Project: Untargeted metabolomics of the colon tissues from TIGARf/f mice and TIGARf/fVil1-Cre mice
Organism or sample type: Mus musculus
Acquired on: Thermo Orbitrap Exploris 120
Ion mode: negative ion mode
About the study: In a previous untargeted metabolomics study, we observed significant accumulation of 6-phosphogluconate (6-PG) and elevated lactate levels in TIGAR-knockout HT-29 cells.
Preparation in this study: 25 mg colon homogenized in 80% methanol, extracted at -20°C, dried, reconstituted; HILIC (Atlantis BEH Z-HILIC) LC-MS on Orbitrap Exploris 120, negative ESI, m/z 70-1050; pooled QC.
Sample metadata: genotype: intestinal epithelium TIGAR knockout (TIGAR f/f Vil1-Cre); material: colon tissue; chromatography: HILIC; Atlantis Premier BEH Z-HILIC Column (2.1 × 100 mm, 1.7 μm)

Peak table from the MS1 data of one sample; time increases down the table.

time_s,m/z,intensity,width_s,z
195,182.075,9.2e5,1,-
195,265.044,7.7e5,3,1
195,284.052,4.3e5,3,1
195,85.004,4.0e5,6,-
195,163.040,9.8e5,4,1
195,262.070,7.4e5,3,1
196,362.145,9.6e5,2,1
196,244.067,4.1e5,3,-
196,218.052,1.0e6,2,-
196,83.025,5.4e5,3,-
196,238.025,6.3e5,3,1
196,119.050,3.7e5,5,-
196,136.892,1.0e6,1,-
196,119.947,7.1e5,3,-
196,94.925,4.9e5,1,-
196,135.895,4.1e5,1,-
197,163.061,1.2e6,2,-
197,130.087,8.3e5,2,-
197,207.068,6.6e5,2,-
197,99.009,6.2e5,2,-
198,146.046,6.5e5,2,-
198,102.020,4.3e5,2,-
198,163.061,2.3e6,2,-
198,136.007,1.2e6,2,-
198,165.837,1.2e6,1,-
198,163.840,1.1e6,1,-
198,215.104,3.9e5,4,-
199,129.019,3.4e6,2,-
199,204.088,7.5e5,4,1
199,126.905,6.6e5,7,-
199,176.056,4.5e5,2,-
199,165.837,3.4e6,1,-
199,162.839,1.6e6,2,-
199,273.989,6.6e5,2,-
199,275.986,5.8e5,2,-
199,280.997,4.4e5,4,-
199,128.892,2.2e6,1,-
199,203.087,1.4e6,4,-
199,88.040,1.3e6,23,-
199,152.884,3.6e5,4,-
199,135.895,1.7e6,17,-
199,350.109,1.7e6,3,1
199,155.911,8.5e5,3,-
199,270.798,4.9e5,5,-
199,266.804,4.6e5,4,-
199,308.078,3.7e5,3,-
200,149.046,1.3e6,3,-
200,157.908,6.6e5,2,-
200,268.801,6.5e5,5,-
200,129.019,3.1e6,2,-
200,130.889,3.1e6,2,-
200,126.020,1.0e6,10,-
200,71.014,1.4e6,4,-
200,162.839,2.2e6,2,-
200,160.842,2.1e6,2,-
200,132.900,7.8e5,11,-
200,217.030,6.5e5,2,-
201,128.892,3.1e6,2,-
201,475.110,7.3e5,5,-
201,210.842,4.7e5,6,-
201,191.020,2.7e6,4,1
201,119.035,2.0e6,5,-
201,167.021,1.3e6,2,-
201,387.072,4.3e5,2,-
202,100.077,1.8e6,2,-
202,144.067,1.4e6,2,-
202,113.036,4.3e5,2,-
202,200.039,4.3e5,4,-
202,219.040,6.7e5,4,-
202,190.072,3.8e5,4,-
202,163.061,3.8e6,5,-
202,101.024,3.5e6,5,-
202,85.029,1.6e6,11,-
202,199.072,1.5e6,2,-
202,373.140,5.9e5,5,-
202,82.961,4.1e5,12,-
203,71.014,2.1e6,8,-
203,110.976,1.6e6,5,-
203,381.084,1.0e6,6,-
203,126.905,6.8e5,1,-
203,223.028,6.1e5,6,-
203,219.038,5.9e5,4,-
203,115.040,3.6e5,5,-
203,149.046,2.7e6,4,-
203,206.072,1.7e6,4,-
203,189.058,7.8e5,5,-
203,135.031,5.4e5,2,-
203,132.067,3.5e5,4,-
204,132.868,2.6e6,8,-
204,284.049,2.4e6,6,-
204,179.056,1.8e6,9,-
204,369.120,1.6e6,3,-
204,267.035,1.5e6,6,-
204,351.145,1.4e6,3,-
204,134.865,1.4e6,11,-
204,249.024,9.7e5,2,-
204,112.988,7.3e5,2,-
204,286.045,5.7e5,4,-
204,140.976,4.5e5,5,-
204,368.124,4.0e5,3,-
